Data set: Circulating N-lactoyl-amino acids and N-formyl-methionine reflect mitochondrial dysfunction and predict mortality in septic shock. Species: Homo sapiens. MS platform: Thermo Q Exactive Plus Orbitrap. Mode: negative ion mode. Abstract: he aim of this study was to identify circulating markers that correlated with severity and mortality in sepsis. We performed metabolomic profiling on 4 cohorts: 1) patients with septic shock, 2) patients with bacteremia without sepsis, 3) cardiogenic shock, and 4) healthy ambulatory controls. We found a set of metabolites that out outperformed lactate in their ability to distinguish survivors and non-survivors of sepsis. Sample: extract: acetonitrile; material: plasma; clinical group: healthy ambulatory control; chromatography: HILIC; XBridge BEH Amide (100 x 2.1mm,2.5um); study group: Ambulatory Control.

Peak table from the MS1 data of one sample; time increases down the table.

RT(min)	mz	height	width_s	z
4.52	215.129	2.8e4	6	-
4.52	155.033	2.6e4	5	-
4.52	233.057	2.4e4	12	-
4.55	74.025	5.0e5	9	-
4.55	160.842	3.8e5	7	-
4.55	130.051	3.6e5	7	-
4.55	137.036	2.7e5	7	-
4.55	283.079	2.5e5	9	-
4.55	124.002	2.2e5	44	-
4.55	173.994	1.6e5	6	-
4.55	200.043	7.9e4	14	-
4.55	217.053	6.9e4	7	-
4.55	157.037	6.8e4	15	-
4.55	300.113	4.6e4	5	-
4.55	114.031	3.1e4	14	-
4.55	297.980	2.7e4	6	-
4.55	86.008	2.4e4	20	-
4.55	215.002	2.4e4	5	-
4.57	77.022	6.2e5	6	-
4.57	260.024	4.7e5	9	1
4.57	206.003	3.6e5	7	-
4.57	142.051	2.4e5	9	1
4.57	282.006	2.1e5	10	-
4.57	181.037	1.9e5	9	-
4.57	230.047	1.7e5	9	-
4.57	208.000	1.2e5	7	-
4.57	233.022	1.2e5	7	-
4.57	100.041	1.0e5	10	-
4.57	279.089	8.3e4	5	-
4.57	319.077	8.2e4	6	-
4.57	173.026	6.5e4	6	-
4.57	138.019	6.2e4	28	-
4.57	176.036	5.2e4	9	-
4.57	287.069	3.2e4	5	-
4.57	232.026	2.7e4	7	-
4.57	80.917	2.5e4	28	-
4.57	78.919	2.4e4	26	-
4.59	102.020	2.9e5	10	-
4.59	145.014	1.8e5	9	-
4.59	199.059	1.8e5	12	-
4.59	188.036	1.2e5	7	-
4.59	285.094	9.7e4	5	-
4.59	146.046	8.8e4	10	-
4.59	201.989	5.8e4	6	-
4.59	120.997	5.6e4	6	-
4.59	280.979	5.0e4	20	-
4.59	194.046	4.7e4	11	-
4.61	126.020	4.7e5	10	1
4.61	222.099	1.7e5	7	-
4.61	82.030	9.8e4	10	-
4.61	235.985	7.8e4	5	-
4.61	208.966	6.7e4	6	-
4.61	198.976	4.2e4	18	-
4.61	215.104	3.7e4	7	-
4.61	179.997	3.1e4	5	-
4.63	129.019	2.2e5	22	-
4.63	221.053	1.6e5	10	-
4.63	255.088	1.4e5	6	-
4.63	193.062	1.2e5	5	-
4.63	171.041	7.3e4	6	-
4.63	222.937	7.1e4	20	-
4.63	259.013	6.1e4	5	-
4.63	147.066	6.0e4	6	-
4.63	223.050	5.7e4	10	-
4.63	365.136	4.3e4	6	-
4.63	211.002	3.6e4	11	-
4.63	322.009	3.3e4	9	-
4.63	372.097	3.3e4	6	-
4.63	185.022	3.1e4	7	-
4.63	92.038	3.1e4	8	-
4.63	152.007	3.0e4	5	-
4.63	307.085	2.9e4	13	-
4.63	224.934	2.5e4	18	-
4.63	158.962	2.5e4	17	-
4.63	206.083	2.5e4	6	-
4.65	328.108	5.6e5	5	-
4.65	163.061	3.4e5	18	-
4.65	181.010	2.7e5	20	-
4.65	326.125	2.2e5	7	1
4.65	157.026	1.6e5	5	-
4.65	246.981	1.5e5	9	-
4.65	332.145	1.4e5	7	-
4.65	113.036	1.4e5	13	-
4.65	369.134	1.3e5	10	-
4.65	132.997	1.2e5	7	-
4.65	102.056	1.2e5	7	-
4.65	173.057	1.0e5	9	-
4.65	172.958	9.6e4	22	-
4.65	223.020	8.0e4	23	-
4.65	331.071	7.7e4	5	-
4.65	156.965	7.5e4	31	-
4.65	263.013	7.1e4	15	-
4.65	152.049	7.1e4	6	-
4.65	87.020	6.3e4	54	-
4.65	204.971	5.9e4	16	-
4.65	305.024	5.3e4	14	-
4.65	328.985	5.2e4	14	-
4.65	182.989	4.8e4	7	-
4.65	164.978	4.6e4	5	-
4.65	238.968	4.0e4	23	-
4.65	132.030	3.9e4	7	-
4.65	118.952	3.5e4	26	-
4.65	142.996	3.5e4	15	-
4.65	262.956	3.3e4	21	-
4.65	304.940	3.2e4	20	-
4.65	286.974	2.8e4	16	-
4.65	345.016	2.7e4	12	-
4.65	196.994	2.5e4	8	-
4.65	324.094	2.3e4	5	-
4.67	141.067	5.5e5	5	-
4.67	154.062	4.9e5	5	-
4.67	99.007	3.9e5	22	-
4.67	100.986	1.1e5	16	-
4.67	198.114	7.6e4	6	-
4.67	145.062	5.2e4	6	-
4.67	225.088	3.6e4	7	-
4.67	110.036	3.5e4	48	-
4.67	233.155	2.5e4	41	-
4.67	80.012	2.3e4	7	-
4.69	286.017	1.5e5	6	-
4.69	346.038	8.0e4	7	-
4.69	213.114	7.5e4	13	-
4.69	321.994	7.3e4	6	-
4.69	368.020	6.7e4	6	-
4.71	204.014	5.9e5	11	1
4.71	209.057	2.6e5	6	-
4.71	241.988	2.2e5	11	-
4.71	266.015	1.3e5	8	-
4.71	261.973	7.2e4	6	-
4.71	244.006	6.9e4	7	-
4.71	297.949	5.8e4	7	-
4.71	198.001	2.6e4	8	-
4.71	551.060	2.4e4	10	-
4.73	182.022	3.6e5	11	-
4.73	445.012	2.6e5	11	-
4.73	142.087	2.1e5	6	-
4.73	226.058	1.7e5	8	-
4.73	267.010	1.6e5	11	-
4.73	469.057	1.3e5	11	-
4.73	504.133	1.2e5	6	-
4.73	447.009	6.8e4	10	-
4.73	460.986	5.0e4	8	-
4.73	108.021	2.4e4	29	-
4.75	181.953	2.2e5	6	-
4.75	182.045	1.1e5	11	-
4.75	182.017	8.6e4	11	-
4.75	409.035	8.1e4	10	-
4.75	403.122	7.8e4	6	-
4.75	472.031	4.2e4	7	-
4.75	139.020	4.1e4	5	-
4.75	526.130	3.4e4	7	-
4.75	141.073	2.7e4	27	-
4.75	118.005	2.3e4	31	-
4.77	365.071	5.9e5	7	1
4.77	222.135	5.0e5	8	1
4.77	122.000	3.2e5	6	-
4.77	403.027	3.0e5	7	1
4.77	673.193	2.9e5	6	1
4.77	797.096	2.7e5	7	1
4.77	112.015	2.6e5	11	-
4.77	214.102	2.5e5	6	-
4.77	322.066	2.3e5	7	-
4.77	608.049	2.3e5	7	-
4.77	166.003	1.6e5	8	-
4.77	305.039	1.2e5	7	-
4.77	281.958	8.1e4	7	-
4.77	813.071	6.6e4	6	-
4.77	106.044	6.3e4	6	-
4.77	107.051	6.1e4	5	-
4.77	171.103	5.4e4	53	-
4.77	878.213	4.1e4	5	-
4.77	240.023	3.8e4	7	-
4.77	123.020	3.5e4	39	-
4.77	164.065	3.0e4	12	-
4.77	123.902	2.7e4	24	-
4.79	385.088	5.8e5	7	1
4.79	262.070	4.4e5	8	1
4.79	111.031	2.8e5	9	-
4.79	590.110	1.7e5	7	-
4.79	140.023	1.7e5	9	-
4.79	283.030	1.4e5	20	-
4.79	163.040	1.4e5	7	-
4.79	383.123	1.3e5	6	-
4.79	339.056	1.0e5	11	-
4.79	202.049	8.9e4	7	-
4.79	466.206	7.8e4	5	-
4.79	217.083	7.3e4	7	-
4.79	343.188	6.9e4	6	-
4.79	181.064	6.3e4	6	-
4.79	208.062	6.2e4	6	-
4.79	119.050	6.1e4	7	-
4.79	93.035	5.3e4	9	-
4.79	467.091	5.0e4	7	-
4.79	401.062	4.7e4	7	-
4.79	284.052	4.4e4	6	-
4.79	278.044	4.3e4	5	-
4.79	795.130	4.2e4	5	-
4.79	351.111	3.4e4	6	-
4.79	407.070	3.2e4	5	-
4.79	173.082	3.0e4	13	-
4.79	253.218	3.0e4	42	-
4.79	338.060	2.7e4	11	-
4.79	245.078	2.6e4	5	-
4.79	152.035	2.4e4	10	-
4.81	103.004	5.7e5	39	-
4.81	264.035	3.1e5	12	1
4.81	360.130	2.1e5	6	-
4.81	524.101	1.7e5	5	-
4.81	194.906	1.2e5	17	-
4.81	238.025	1.2e5	8	-
4.81	122.025	9.8e4	34	-
4.81	148.041	9.7e4	25	-
4.81	118.918	5.9e4	20	-
4.81	443.047	5.5e4	7	-
4.81	236.002	4.7e4	5	-
4.81	92.975	4.3e4	48	-
4.81	113.061	3.7e4	30	-
4.81	205.052	3.4e4	6	-
4.81	304.978	3.3e4	6	-
4.83	97.041	3.3e5	151	-
4.83	74.025	1.9e5	13	-
4.83	196.061	1.1e5	7	-
4.83	136.040	1.0e5	7	-
4.83	299.968	4.9e4	12	-
4.83	154.051	4.2e4	6	-
4.83	215.994	3.1e4	12	-
4.83	88.988	3.0e4	14	-
4.85	134.028	3.5e5	7	-
4.85	534.050	2.8e5	6	-
4.85	156.053	2.5e5	6	-
4.85	339.092	2.2e5	8	-
4.85	116.031	1.4e5	9	-
4.85	128.029	1.0e5	6	-
4.85	157.087	7.4e4	51	-
4.85	221.952	4.0e4	8	-
4.85	210.932	2.5e4	9	-
4.87	79.957	4.6e5	4	-
4.87	476.025	4.3e5	4	-
4.87	192.030	2.2e5	13	-
4.87	296.135	2.0e5	5	-
4.87	255.088	1.9e5	11	-
4.87	210.039	1.4e5	5	-
4.87	333.057	1.3e5	6	-
4.87	156.064	1.1e5	7	-
4.87	623.022	1.1e5	4	-
4.87	189.040	1.0e5	8	-
4.87	150.017	9.8e4	8	-
4.87	194.027	9.5e4	7	-
4.87	278.981	8.8e4	15	-
4.87	132.868	7.6e4	7	-
4.87	277.074	7.5e4	11	-
4.87	175.061	6.8e4	17	-
4.87	379.069	6.6e4	11	-
4.87	164.012	5.6e4	5	-
4.87	361.008	5.4e4	12	-
4.87	200.969	4.6e4	6	-
4.87	351.011	4.5e4	7	-
4.87	136.007	3.9e4	8	-
4.87	282.034	3.7e4	15	-
4.87	127.076	3.6e4	12	-
4.87	84.046	2.7e4	7	-
4.87	373.044	2.7e4	12	-
4.89	198.075	4.7e5	7	-
4.89	307.047	4.0e5	6	-
4.89	543.016	3.6e5	6	-
4.89	227.961	3.5e5	6	-
4.89	275.032	2.4e5	6	-
4.89	144.067	2.0e5	7	-
4.89	564.997	1.8e5	6	-
4.89	257.078	1.3e5	5	-
4.89	285.096	1.1e5	6	-
4.89	326.110	7.9e4	7	-
4.89	351.074	7.8e4	11	-
4.89	433.975	6.8e4	6	-
4.89	419.996	6.5e4	6	-
4.89	397.116	5.8e4	15	-
4.89	422.029	5.0e4	5	-
4.89	334.095	4.7e4	8	-
4.89	365.090	4.4e4	8	-
4.89	80.965	4.4e4	9	-
4.89	343.995	4.3e4	9	-
4.89	223.933	3.7e4	5	-
4.89	137.892	3.7e4	7	-
4.89	337.095	3.4e4	12	-
4.89	126.056	2.3e4	8	-
4.91	521.034	4.4e5	6	-
4.91	418.001	3.9e5	7	-
4.91	125.007	3.6e5	8	-
4.91	499.052	3.6e5	5	-
4.91	125.004	1.6e5	8	-
4.91	668.030	1.2e5	6	-
4.91	396.019	1.1e5	6	-
4.91	771.063	9.9e4	5	-
4.91	345.098	8.4e4	5	-
4.91	119.976	8.3e4	6	-
4.91	174.077	8.1e4	6	-
4.91	690.012	6.6e4	5	-
4.91	81.953	5.9e4	7	-
4.91	558.989	5.8e4	5	-
4.91	338.110	4.8e4	6	-
4.91	150.056	4.3e4	47	-
4.91	837.008	3.9e4	5	-
4.91	154.037	3.2e4	23	-
4.93	292.141	4.0e5	13	1
4.93	298.161	2.7e5	13	-
4.93	286.978	2.3e5	8	-
4.93	417.155	1.9e5	5	-
4.93	357.110	1.4e5	6	-
4.93	175.018	1.3e5	7	-
4.93	423.175	1.2e5	5	-
4.93	482.124	1.0e5	5	-
4.93	328.963	7.6e4	8	-
4.93	310.997	7.1e4	6	-
4.93	815.026	6.5e4	5	-
4.93	297.973	5.9e4	6	-
4.93	580.971	4.7e4	6	-
4.93	205.995	2.6e4	8	-
4.95	164.000	2.1e5	7	-
4.95	353.007	8.1e4	8	-
4.95	246.003	5.7e4	5	-
4.95	221.984	3.4e4	7	-
4.97	169.062	5.8e5	12	-
4.97	206.011	5.6e5	13	-
4.97	208.985	2.4e5	6	-
4.97	292.073	2.3e5	6	-
4.97	334.082	7.2e4	8	-
4.99	92.928	3.3e5	6	-
4.99	299.089	3.0e5	6	-
4.99	94.925	2.4e5	4	-
4.99	102.056	2.4e5	7	-
4.99	183.963	1.8e5	6	-
4.99	239.991	1.4e5	5	-
4.99	247.041	1.0e5	6	-
4.99	151.051	2.4e4	6	-
5.01	116.973	3.0e5	8	-
5.01	85.030	2.8e5	4	-
5.01	245.044	2.6e5	7	-
5.01	261.029	1.5e5	9	-
5.01	193.018	1.4e5	7	-
5.01	118.970	1.2e5	9	-
5.01	288.014	1.1e5	7	-
5.01	132.946	4.1e4	14	-
5.02	360.098	5.5e5	7	-
5.02	291.103	5.2e5	8	-
5.02	128.072	4.7e5	6	-
5.02	84.951	2.7e5	13	-
5.02	264.035	1.7e5	8	-
5.02	349.126	7.6e4	12	-
5.02	355.146	6.0e4	5	-
5.02	170.065	5.1e4	7	-
5.04	287.052	4.7e5	6	-
5.04	129.019	4.4e5	27	-
5.04	278.062	3.5e5	5	-
5.04	215.136	3.4e5	15	-
5.04	142.051	2.9e5	10	-
5.04	187.073	2.7e5	5	-
5.04	111.020	2.4e5	12	-
5.04	221.161	2.4e5	6	-
5.04	360.066	2.2e5	5	-
5.04	115.053	1.8e5	7	-
5.04	202.072	1.7e5	8	-
5.04	132.067	1.6e5	7	-
5.04	123.962	1.3e5	16	-
5.04	100.004	1.1e5	78	-
5.04	172.098	9.5e4	13	-
5.04	160.025	9.2e4	13	-
5.04	275.089	8.2e4	7	-
5.04	262.070	7.8e4	5	-
5.06	299.136	6.2e5	5	-
5.06	326.146	5.5e5	5	-
5.06	356.103	4.5e5	8	-
5.06	175.072	3.5e5	6	-
5.06	225.055	3.5e5	15	-
5.06	185.066	3.0e5	13	-
5.06	362.123	2.6e5	9	-
5.06	219.046	2.6e5	9	-
5.06	332.166	2.6e5	6	-
5.06	160.062	1.9e5	8	-
5.06	92.031	1.7e5	10	-
5.06	113.020	1.5e5	10	-
5.06	210.089	1.4e5	5	-
5.06	161.009	1.3e5	15	-
5.06	135.000	1.2e5	10	-
5.06	147.040	1.2e5	16	-
5.06	108.030	1.1e5	14	-
5.06	98.949	1.1e5	26	-
5.06	192.088	1.0e5	15	-
5.06	124.054	1.0e5	20	-
5.06	334.127	9.7e4	8	-
5.06	353.157	7.7e4	5	-
5.06	286.018	5.9e4	7	-
5.08	179.047	4.7e5	13	-
5.08	370.182	4.5e5	8	-
5.08	272.098	4.5e5	12	-
5.08	217.048	3.5e5	7	-
5.08	401.698	2.4e5	5	-
5.08	217.021	2.1e5	13	-
5.08	313.114	1.9e5	8	-
5.08	113.028	1.9e5	9	-
5.08	133.014	1.8e5	18	-
